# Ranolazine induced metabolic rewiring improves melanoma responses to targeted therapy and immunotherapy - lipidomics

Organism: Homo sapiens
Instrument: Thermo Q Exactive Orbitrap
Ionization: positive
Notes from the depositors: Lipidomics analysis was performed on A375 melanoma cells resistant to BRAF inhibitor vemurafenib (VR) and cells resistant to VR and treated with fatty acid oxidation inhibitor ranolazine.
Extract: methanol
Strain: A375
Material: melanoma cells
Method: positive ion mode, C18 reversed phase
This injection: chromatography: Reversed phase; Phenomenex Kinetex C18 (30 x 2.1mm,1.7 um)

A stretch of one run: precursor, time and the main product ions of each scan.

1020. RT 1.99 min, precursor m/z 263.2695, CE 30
# dominant [above 20% of base peak]
132.1386
# intermediate [5-20%]
146.1539
# minor [below 5%]
86.0972 90.0923 92.1040 118.1229

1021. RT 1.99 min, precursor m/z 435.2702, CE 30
# dominant [above 20% of base peak]
59.0614 104.9931
# intermediate [5-20%]
99.9459 216.0941 342.7841 353.2664

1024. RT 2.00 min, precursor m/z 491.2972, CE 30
# dominant [above 20% of base peak]
59.0613 92.1023
# intermediate [5-20%]
113.0060 145.8280

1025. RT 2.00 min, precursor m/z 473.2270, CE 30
# dominant [above 20% of base peak]
59.0613 92.1038 142.9488 175.0456
# intermediate [5-20%]
124.9379 164.0871 173.0654 295.1611 401.0992 413.2730

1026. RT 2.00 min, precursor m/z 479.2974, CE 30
# dominant [above 20% of base peak]
59.0614
# intermediate [5-20%]
220.8444 267.9789 444.6740 461.9219

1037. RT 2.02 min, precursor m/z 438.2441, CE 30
# dominant [above 20% of base peak]
90.9396 92.0998 92.1052 107.9675 133.0858 179.0136 329.0794 378.3533
# intermediate [5-20%]
145.1611 152.9623

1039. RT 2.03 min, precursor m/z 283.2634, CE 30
# dominant [above 20% of base peak]
55.0549 56.8996 83.0864 92.1023 95.0860 99.0814 123.0811 151.8722 169.0306 283.2626

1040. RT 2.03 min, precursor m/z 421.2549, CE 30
# dominant [above 20% of base peak]
59.0613
# intermediate [5-20%]
158.8732 176.9435 311.3434

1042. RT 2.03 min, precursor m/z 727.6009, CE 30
# dominant [above 20% of base peak]
59.0613
# minor [below 5%]
92.1024

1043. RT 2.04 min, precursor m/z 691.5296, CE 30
# dominant [above 20% of base peak]
691.5303
# minor [below 5%]
59.0615 92.1012 284.1718 379.2646 453.3020 459.8134

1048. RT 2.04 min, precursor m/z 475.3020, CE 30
# dominant [above 20% of base peak]
59.0613
# intermediate [5-20%]
50.8485 52.8614 56.1833 57.4308 77.6593 97.3542 115.2109 126.0232 245.6417

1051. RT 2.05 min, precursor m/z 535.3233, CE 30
# dominant [above 20% of base peak]
59.0613
# intermediate [5-20%]
56.4777 66.6535 145.5484 264.2460 363.1229

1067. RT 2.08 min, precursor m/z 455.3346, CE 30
# dominant [above 20% of base peak]
59.0614 455.3345
# intermediate [5-20%]
92.1001 92.1050 117.9953 434.9622

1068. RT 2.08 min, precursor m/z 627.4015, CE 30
# dominant [above 20% of base peak]
59.0614
# intermediate [5-20%]
127.9105 192.0131 339.7220
# minor [below 5%]
66.9028

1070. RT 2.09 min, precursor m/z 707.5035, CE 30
# dominant [above 20% of base peak]
59.0613 179.8633 349.3241 366.3572 371.2222 437.7234 507.3173 541.9777 548.1205 644.8643

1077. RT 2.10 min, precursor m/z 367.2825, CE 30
# dominant [above 20% of base peak]
92.0994 92.1056 95.0859 144.8788 251.7442 255.3074 284.0898 367.2815

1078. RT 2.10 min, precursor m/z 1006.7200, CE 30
# dominant [above 20% of base peak]
92.0050 92.1010 92.1056 107.0862 174.1463 198.8292 637.8529 705.0037

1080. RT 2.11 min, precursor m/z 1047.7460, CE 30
# dominant [above 20% of base peak]
86.0697 86.1975 98.6071 106.6617 162.3672 235.8543

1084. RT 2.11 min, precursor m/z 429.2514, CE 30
# dominant [above 20% of base peak]
59.0614 313.2067
# intermediate [5-20%]
58.9016 236.1875

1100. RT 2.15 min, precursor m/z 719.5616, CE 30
# dominant [above 20% of base peak]
719.5608
# intermediate [5-20%]
59.0615 92.1014 92.1066 133.8340 204.2350 351.1854 453.3098 454.6638 623.7350

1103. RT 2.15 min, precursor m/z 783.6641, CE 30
# dominant [above 20% of base peak]
59.0614
# minor [below 5%]
65.0369 86.0192 92.1043 138.1314 256.0487 526.4626 581.2043 709.4684 745.8038

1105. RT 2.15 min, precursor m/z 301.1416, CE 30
# dominant [above 20% of base peak]
63.7533 66.2343 73.2290 93.4375 95.4795 98.8119 119.1487 130.6195 301.1408

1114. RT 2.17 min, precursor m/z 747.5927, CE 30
# dominant [above 20% of base peak]
747.5931
# intermediate [5-20%]
83.0663
# minor [below 5%]
59.0612 260.7356 262.7933 346.1427 407.2936 473.0360 481.3325 504.1913

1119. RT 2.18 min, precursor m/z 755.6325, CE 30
# dominant [above 20% of base peak]
59.0613
# intermediate [5-20%]
71.4964 72.8292 100.3533 626.3977

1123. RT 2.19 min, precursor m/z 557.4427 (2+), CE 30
# dominant [above 20% of base peak]
245.1576 378.2896
# intermediate [5-20%]
85.1016 92.1026 95.0858 112.0286 223.0493 341.2359 378.7899 415.2731

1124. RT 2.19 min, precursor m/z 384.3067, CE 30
# dominant [above 20% of base peak]
51.6381 54.2137 86.7497 89.3277 92.1011 119.7932 124.5275 135.4470 147.6059 384.3076

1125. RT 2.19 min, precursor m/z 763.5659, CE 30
# dominant [above 20% of base peak]
62.0863 92.1046 117.8632 125.9311 191.1950 435.0228 484.8299

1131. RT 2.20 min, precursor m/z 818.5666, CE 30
# dominant [above 20% of base peak]
67.9600 92.1021 104.8661 317.3027 341.2370 460.2516 511.4971 601.0107

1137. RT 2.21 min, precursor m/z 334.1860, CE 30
# dominant [above 20% of base peak]
58.0658 92.1037 92.9687 97.0651 221.2246 307.2882

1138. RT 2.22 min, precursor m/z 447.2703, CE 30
# dominant [above 20% of base peak]
59.0614
# intermediate [5-20%]
65.0535 68.1843 92.1018 92.8123 101.3101 162.7131 188.5186
